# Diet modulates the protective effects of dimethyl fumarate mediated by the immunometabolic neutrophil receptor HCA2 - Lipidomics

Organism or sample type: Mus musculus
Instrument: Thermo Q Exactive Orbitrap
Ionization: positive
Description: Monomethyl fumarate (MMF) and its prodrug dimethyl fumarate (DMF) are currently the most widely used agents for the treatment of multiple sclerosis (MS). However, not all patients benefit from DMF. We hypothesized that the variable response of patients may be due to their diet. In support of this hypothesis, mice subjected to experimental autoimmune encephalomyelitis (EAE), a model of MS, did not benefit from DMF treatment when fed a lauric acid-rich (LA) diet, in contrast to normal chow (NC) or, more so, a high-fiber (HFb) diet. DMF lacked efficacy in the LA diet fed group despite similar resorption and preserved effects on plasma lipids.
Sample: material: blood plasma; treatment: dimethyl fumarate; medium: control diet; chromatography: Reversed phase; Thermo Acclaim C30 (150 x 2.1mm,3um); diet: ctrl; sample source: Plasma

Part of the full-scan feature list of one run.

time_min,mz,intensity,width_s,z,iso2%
4.17,518.319,1.4e6,8,1,-
4.17,696.456,1.0e6,4,-,-
4.17,526.285,9.8e5,8,-,-
4.17,616.172,9.4e5,10,-,-
4.17,682.324,9.1e5,7,-,-
4.17,544.335,8.8e5,8,-,-
4.17,913.331,8.6e5,8,-,-
4.17,521.340,7.4e5,4,-,-
4.17,598.381,5.6e5,6,-,-
4.17,740.547,3.7e5,6,-,-
4.17,498.342,3.2e5,4,-,-
4.20,576.399,1.6e6,7,1,-
4.20,690.467,4.4e5,10,1,-
4.20,338.340,4.2e5,44,-,-
4.20,386.323,3.4e5,7,-,-
4.20,459.245,3.2e5,12,-,-
4.22,408.306,1.8e6,7,1,-
4.22,424.280,1.0e6,7,1,-
4.22,771.641,7.7e5,6,1,-
4.22,266.171,6.7e5,6,1,-
4.22,406.290,6.5e5,6,1,-
4.22,250.176,3.3e5,6,-,-
4.22,818.298,2.3e5,6,-,-
4.25,793.623,1.4e6,6,1,-
4.25,362.301,7.6e5,9,1,-
4.25,366.217,5.9e5,7,-,-
4.25,355.068,3.7e5,7,-,-
4.25,368.214,1.9e5,7,-,-
4.27,628.192,4.5e6,9,1,43
4.27,607.250,5.2e5,7,1,-
4.27,371.099,4.0e5,9,1,-
4.27,530.355,2.5e5,7,-,-
4.27,445.117,2.1e5,6,-,-
4.29,585.268,2.0e6,9,1,9
4.29,508.374,1.1e6,11,1,-
4.29,299.137,4.8e5,9,1,-
4.29,629.230,4.1e5,7,-,-
4.29,480.379,3.5e5,13,1,-
4.29,651.213,3.2e5,7,1,-
4.34,664.452,2.7e5,10,1,-
4.34,440.290,2.6e5,10,-,-
4.34,732.477,1.9e5,10,-,-
4.37,510.390,9.1e6,10,1,5
4.37,501.293,2.8e6,8,1,5
4.37,532.372,1.4e6,10,1,-
4.37,520.374,1.3e6,10,1,-
4.37,576.340,8.3e5,10,1,-
4.37,628.354,6.9e5,12,1,-
4.37,473.298,6.0e5,10,1,-
4.37,927.349,3.2e5,10,1,-
4.37,696.341,3.0e5,12,1,-
4.37,1075.761,2.8e5,7,1,-
4.37,602.416,2.2e5,12,1,-
4.37,707.504,2.1e5,12,1,-
4.37,479.249,2.0e5,10,-,-
4.41,489.311,1.0e6,9,1,-
4.41,511.293,9.3e5,9,1,-
4.41,896.611,6.9e5,7,1,-
4.41,266.171,6.3e5,10,-,-
4.41,466.327,4.9e5,9,1,-
4.41,564.400,4.2e5,10,1,-
4.41,510.291,3.0e5,9,-,-
4.41,715.151,2.6e5,12,-,-
4.41,905.367,2.5e5,12,1,-
4.43,793.625,3.2e6,7,1,13
4.43,710.195,2.5e6,9,1,44
4.43,771.643,1.0e6,7,1,-
4.43,362.301,8.1e5,10,-,-
4.43,536.406,5.3e5,10,1,-
4.43,250.177,3.2e5,10,-,-
4.43,431.382,2.0e5,10,-,-
4.45,1047.683,4.5e5,8,-,-
4.45,792.199,3.1e5,14,1,46
4.49,678.469,1.5e6,11,1,10
4.49,584.427,3.2e5,11,1,-
4.49,508.412,2.6e5,13,-,-
4.49,468.344,2.0e5,10,-,-
4.52,788.608,2.8e5,8,1,-
4.54,744.582,3.0e5,8,1,-
4.57,503.328,4.1e5,14,1,-
4.57,562.422,3.8e5,10,1,-
4.57,456.404,2.7e5,11,1,-
4.57,547.291,2.6e5,14,1,-
4.59,700.556,3.4e5,8,1,-
4.59,672.459,3.2e5,12,1,-
4.59,328.320,2.1e5,9,-,-
4.65,656.530,2.6e5,8,-,-
4.67,955.589,7.0e5,8,1,-
4.67,971.562,3.3e5,6,1,-
4.67,525.310,2.6e5,12,1,-
4.69,546.352,4.1e6,9,1,5
4.69,1029.674,1.8e6,11,1,22
4.69,518.321,9.6e5,9,1,-
4.69,615.459,9.3e5,7,1,-
4.69,487.279,8.8e5,9,1,-
4.69,950.636,8.2e5,8,1,21
4.69,727.500,6.1e5,7,1,-
4.69,720.457,5.8e5,7,1,-
4.69,542.321,4.6e5,9,1,-
4.69,637.441,4.2e5,7,1,-
4.69,698.475,4.0e5,8,1,-
4.69,705.518,3.9e5,8,1,-
4.69,459.247,2.9e5,9,-,-
4.69,694.441,2.8e5,6,-,-
4.69,455.334,2.6e5,8,-,-
4.69,612.504,2.6e5,8,-,-
4.69,562.327,2.0e5,8,-,-
4.72,1051.655,4.0e5,9,1,23
4.76,812.541,4.5e5,12,1,-
4.76,725.518,2.2e5,13,-,-
4.76,633.469,2.1e5,11,1,-
4.78,790.558,5.9e5,12,1,-
4.78,568.477,2.3e5,8,-,-
4.78,626.414,2.3e5,7,-,-
4.80,578.416,5.0e6,9,1,6
4.80,310.309,2.3e6,7,1,-
4.80,600.399,2.1e6,8,1,6
4.80,619.612,1.8e6,7,1,-
4.80,515.310,1.7e6,10,1,-
4.80,332.291,5.2e5,7,1,-
4.80,590.357,5.1e5,14,1,-
4.80,838.558,2.6e5,14,1,-
4.80,552.356,2.2e5,7,-,-
4.83,702.212,6.3e5,7,1,40
4.83,818.588,5.2e5,10,1,-
4.83,534.391,4.6e5,10,1,-
4.83,642.370,4.5e5,9,1,-
4.83,788.543,4.3e5,24,1,-
4.83,840.573,2.8e5,6,1,-
4.83,810.526,2.5e5,15,1,-
4.85,413.265,7.4e5,9,1,-
4.85,379.281,4.5e5,9,1,-
4.94,393.296,2.7e6,9,1,-
4.94,412.320,2.4e5,9,-,-
4.94,814.559,2.2e5,21,1,-
4.94,836.127,2.0e5,22,-,-
4.97,336.325,6.7e5,8,1,-
4.97,358.307,3.1e5,8,-,-
4.97,319.298,2.4e5,8,-,-
4.97,862.545,2.1e5,25,1,-
4.97,853.739,2.0e5,25,-,-
5.00,1006.660,2.4e6,9,1,23
5.00,1011.614,1.8e6,9,1,21
5.00,604.432,1.7e6,10,1,8
5.00,1027.589,6.0e5,9,1,23
5.00,1031.690,4.4e5,10,1,-
5.00,368.424,3.0e5,11,-,-
5.00,851.626,2.4e5,9,-,-
5.00,809.511,2.3e5,21,-,-
5.00,626.414,2.2e5,10,-,-
5.00,800.907,2.2e5,26,-,-
5.00,835.926,2.1e5,16,-,-
5.00,827.523,2.0e5,38,-,-
5.02,999.575,1.7e6,7,1,26
5.02,473.317,1.3e6,9,1,-
5.02,552.308,1.0e6,10,1,-
5.02,511.281,9.4e5,11,1,-
5.02,579.269,7.6e5,11,1,-
5.02,647.256,7.1e5,11,1,-
5.02,369.350,6.7e5,10,-,-
5.02,1067.562,6.5e5,7,1,-
5.02,784.213,5.5e5,9,1,48
5.02,495.299,5.0e5,7,-,-
5.02,1135.549,3.6e5,7,-,-
5.02,878.266,3.6e5,10,1,-
5.02,715.244,2.9e5,10,1,-
5.02,511.375,2.3e5,14,1,-
5.02,856.285,2.3e5,10,1,-
5.02,443.101,2.2e5,21,-,-
5.02,1057.533,2.1e5,7,-,-
5.02,994.619,2.0e5,7,1,65
5.05,866.218,5.6e5,8,1,53
5.05,780.552,2.1e5,15,1,-
5.05,783.231,1.9e5,11,-,-
5.09,489.312,2.3e5,8,-,-
5.18,908.575,2.4e5,19,-,-
5.18,919.581,2.1e5,29,-,-
5.18,1057.176,1.9e5,44,-,-
5.20,991.388,3.2e5,47,-,-
5.20,897.566,2.4e5,30,-,-
5.20,937.578,2.3e5,8,1,-
5.20,1034.912,2.1e5,29,-,-
5.20,1058.434,2.0e5,25,-,-
5.20,1046.169,1.9e5,40,-,-
5.23,934.640,7.3e6,8,1,20
5.23,955.568,6.3e6,9,1,26
5.23,939.595,6.2e6,8,1,23
5.23,969.375,3.8e5,43,-,-
5.23,1024.157,2.8e5,46,-,-
5.23,426.336,2.4e5,9,-,-
5.23,1138.726,1.9e5,24,-,-
5.23,527.299,1.9e5,8,-,-
5.26,536.407,4.6e5,11,1,-
5.26,969.124,4.2e5,58,-,-
5.26,980.130,4.2e5,55,-,-
5.26,756.553,3.5e5,10,1,-
5.26,980.381,3.2e5,54,-,-
5.26,1001.893,3.2e5,45,2,-
5.26,1012.899,3.1e5,35,2,-
5.26,904.693,2.8e5,7,-,-
5.26,871.550,2.3e5,28,-,-
5.26,935.601,2.3e5,65,-,-
5.26,853.538,2.3e5,40,-,-
5.26,990.634,2.3e5,51,2,-
5.26,642.210,2.2e5,7,-,-
5.26,902.582,1.9e5,69,-,-
5.29,1025.164,3.7e5,37,-,-
5.29,1013.150,3.5e5,42,2,-
5.29,990.886,3.4e5,50,-,-
5.29,1023.905,2.4e5,48,2,-
5.29,875.557,2.2e5,38,-,-
5.31,592.433,5.0e5,12,1,-
5.31,958.369,3.8e5,43,-,-
5.31,860.667,3.2e5,8,1,-
5.31,1035.163,2.5e5,43,2,-
5.31,1046.926,2.4e5,27,2,-
5.31,1035.414,2.1e5,44,2,-
5.34,566.418,1.4e6,11,1,-
5.34,564.438,1.1e6,13,1,-
5.34,946.608,2.4e5,74,-,-
5.34,588.400,2.4e5,11,-,-
5.38,968.873,3.9e5,35,-,-
5.38,1003.402,3.7e5,33,-,-
5.40,538.423,4.1e6,13,1,6
5.40,560.405,6.0e5,11,1,-
5.40,1013.907,4.7e5,31,-,-
5.40,980.635,4.5e5,58,-,-
5.40,1014.158,4.4e5,32,-,-
5.40,1024.913,4.0e5,29,-,-
5.40,816.641,3.7e5,8,1,-
5.40,1024.660,3.4e5,48,-,-
5.40,968.621,2.7e5,70,-,-
5.40,424.320,2.4e5,6,-,-
5.40,1057.933,2.0e5,35,-,-
5.43,1047.177,2.4e5,35,-,-
5.45,772.615,3.7e5,9,1,-
5.48,1014.409,3.9e5,27,-,-
5.48,1025.415,3.3e5,31,-,-
5.48,700.492,2.8e5,9,-,-
5.50,774.564,1.4e6,25,1,-
5.50,959.125,5.8e5,41,-,-
5.50,991.894,5.7e5,35,2,-
5.50,981.138,5.6e5,38,2,-
5.50,1003.151,5.1e5,31,-,-
5.50,958.118,4.2e5,44,-,-
5.50,936.105,4.0e5,46,2,-
5.50,946.860,3.9e5,45,2,-
5.50,1002.143,3.6e5,54,-,-
5.50,957.866,3.4e5,44,-,-
5.50,924.847,3.4e5,45,2,-
5.50,979.879,3.1e5,57,-,-
5.50,510.451,3.1e5,11,1,-
5.50,902.834,2.9e5,45,-,-
5.50,866.068,2.5e5,53,-,-
5.50,1014.660,2.3e5,35,-,-
5.50,1036.673,2.3e5,28,-,-
5.50,496.376,2.2e5,8,-,-
5.50,924.595,2.2e5,67,2,-
5.50,891.827,2.1e5,52,-,-
5.50,801.583,2.0e5,28,-,-
5.50,821.789,2.0e5,31,-,-
5.53,969.881,6.3e5,37,2,-
5.53,980.887,6.0e5,37,2,-
5.53,958.874,5.9e5,33,2,-
5.53,1002.900,5.6e5,34,1,-
5.53,728.588,5.0e5,8,1,-
5.53,969.629,4.6e5,58,2,-
5.53,947.111,4.1e5,47,2,-
5.53,991.641,4.0e5,52,2,-
5.53,935.854,3.1e5,47,2,-
5.53,937.616,2.9e5,34,-,-
5.53,904.095,2.9e5,38,-,-
5.53,790.560,2.5e5,13,1,-
5.53,963.631,1.9e5,29,-,-
5.56,590.454,4.9e5,13,1,-
5.56,1016.331,3.0e5,32,-,-
5.56,913.841,2.7e5,47,2,-
5.56,903.086,2.7e5,49,-,-
5.56,1025.666,2.0e5,32,-,-
5.56,484.436,2.0e5,10,-,-
5.58,915.101,3.9e5,35,-,-
5.58,816.575,3.4e5,32,1,-
5.58,665.496,2.3e5,11,-,-
5.62,684.562,4.5e5,8,1,-
5.62,1031.006,2.3e5,34,-,-
5.62,1001.321,2.1e5,28,-,-
5.62,818.589,2.0e5,28,1,-
5.64,772.549,5.3e5,25,1,-
5.64,925.855,4.8e5,40,2,-
5.64,914.092,3.4e5,45,-,-
5.64,892.330,2.1e5,45,2,-
5.64,1199.110,2.1e5,33,-,-
5.64,921.600,1.9e5,52,-,-
5.67,925.602,3.9e5,46,2,-
5.67,959.628,3.0e5,38,-,-
5.67,651.384,2.6e5,8,-,-
5.69,853.643,1.1e6,12,1,15
5.69,796.549,3.7e5,25,1,-
5.69,640.536,3.3e5,9,-,-
5.69,1184.435,2.1e5,36,-,-
5.72,441.297,9.1e5,31,1,-
5.72,893.088,2.5e5,41,-,-
5.72,926.609,2.4e5,38,-,-
5.72,971.970,2.2e5,33,-,-
5.72,878.081,2.0e5,48,-,-
5.75,782.498,1.4e6,10,1,17
5.75,755.561,1.4e6,10,1,22
5.75,760.516,1.2e6,10,1,-
5.75,480.278,6.7e5,7,-,-
5.75,850.486,5.1e5,10,1,-
5.75,800.579,4.2e5,31,-,-
5.75,738.534,4.1e5,10,1,-
5.75,918.473,3.7e5,7,1,-
5.75,903.842,3.3e5,36,2,-
5.75,498.288,3.2e5,7,-,-
5.75,823.570,2.3e5,25,-,-
5.75,910.596,2.2e5,53,2,-
5.79,937.113,5.1e5,41,-,-
5.79,877.326,4.6e5,48,2,-
5.79,903.590,4.0e5,33,1,-
5.79,888.584,3.8e5,28,1,-
5.79,1001.651,3.7e5,46,-,-
5.79,844.055,3.4e5,56,2,-
5.79,986.645,3.2e5,30,3,-
5.79,833.048,3.1e5,57,-,-
5.79,942.619,3.1e5,33,3,-
5.79,910.345,2.9e5,45,-,-
5.79,913.269,2.7e5,28,3,-
5.79,881.072,2.5e5,46,2,-
5.79,1184.099,2.4e5,20,-,-
5.79,915.603,2.1e5,46,-,-
5.79,1243.471,2.0e5,28,-,-
5.81,697.658,6.4e6,9,1,10
5.81,321.315,4.0e6,12,1,-
5.81,303.304,8.3e5,9,-,-
5.81,811.287,8.1e5,40,2,-
5.81,844.307,5.7e5,47,2,-
5.81,1034.994,5.6e5,9,1,-
5.81,914.848,4.7e5,36,2,-
5.81,866.319,4.5e5,45,2,-
5.81,888.332,4.4e5,48,1,-
5.81,1061.365,4.4e5,31,-,-
5.81,972.305,4.2e5,27,-,-
5.81,744.996,4.1e5,13,-,-
5.81,389.973,4.0e5,107,-,-
5.81,859.817,3.8e5,15,-,-
5.81,419.315,3.7e5,13,-,-
5.81,800.029,3.6e5,51,-,-
5.81,811.036,3.2e5,53,-,-
5.81,867.074,3.2e5,17,-,-
5.81,877.074,3.1e5,24,2,-
5.81,1184.770,3.1e5,25,3,-
5.81,1022.670,3.0e5,41,-,-
5.81,1154.074,2.9e5,13,1,-
5.81,1125.397,2.7e5,28,3,-
5.81,1212.778,2.7e5,20,1,-
5.81,309.278,2.7e5,42,-,-
5.81,957.295,2.6e5,28,3,-
5.81,893.588,2.6e5,16,-,-
5.81,892.079,2.3e5,47,2,-
5.81,457.961,2.3e5,104,-,-
5.81,1037.682,2.3e5,36,-,-
5.81,793.525,2.1e5,25,1,-
5.81,1105.054,2.1e5,17,-,-
5.81,829.295,2.1e5,17,-,-
5.81,1096.716,2.1e5,15,-,-
5.81,1199.780,2.1e5,25,-,-
5.81,525.948,2.0e5,23,-,-
5.81,859.059,1.9e5,29,2,-
5.87,606.449,3.7e6,13,1,9
5.87,673.528,9.3e5,11,1,-
5.87,628.431,7.5e5,12,1,-
5.87,649.661,6.7e5,9,-,-
5.87,800.531,6.0e5,45,-,-
5.87,855.313,4.7e5,54,2,-
5.87,312.326,3.9e5,9,-,-
5.87,927.944,3.4e5,27,3,-
5.87,1061.699,3.2e5,31,-,-
5.87,898.590,3.0e5,25,3,-
5.87,1199.445,2.9e5,25,-,-
5.87,899.338,2.8e5,48,-,-
5.87,903.337,2.6e5,49,-,-
5.87,695.510,2.3e5,11,-,-
5.87,840.302,2.2e5,15,-,-
5.87,869.573,2.0e5,49,2,-
5.87,1197.767,2.0e5,35,-,-
5.87,756.757,2.0e5,53,-,-
5.87,1075.370,1.9e5,30,3,-
5.91,811.538,5.3e5,47,2,-
5.91,833.551,5.2e5,46,2,-
5.91,767.261,4.5e5,44,-,-
5.91,665.497,3.3e5,24,-,-
5.91,855.061,2.9e5,56,2,-
5.91,826.544,2.5e5,22,2,-
5.91,848.553,2.3e5,20,-,-
5.91,1081.372,1.9e5,33,-,-
5.91,888.835,1.9e5,53,2,-
5.94,580.434,9.4e6,11,1,7
5.94,602.416,1.4e6,11,1,-
5.94,990.668,8.5e5,8,-,-
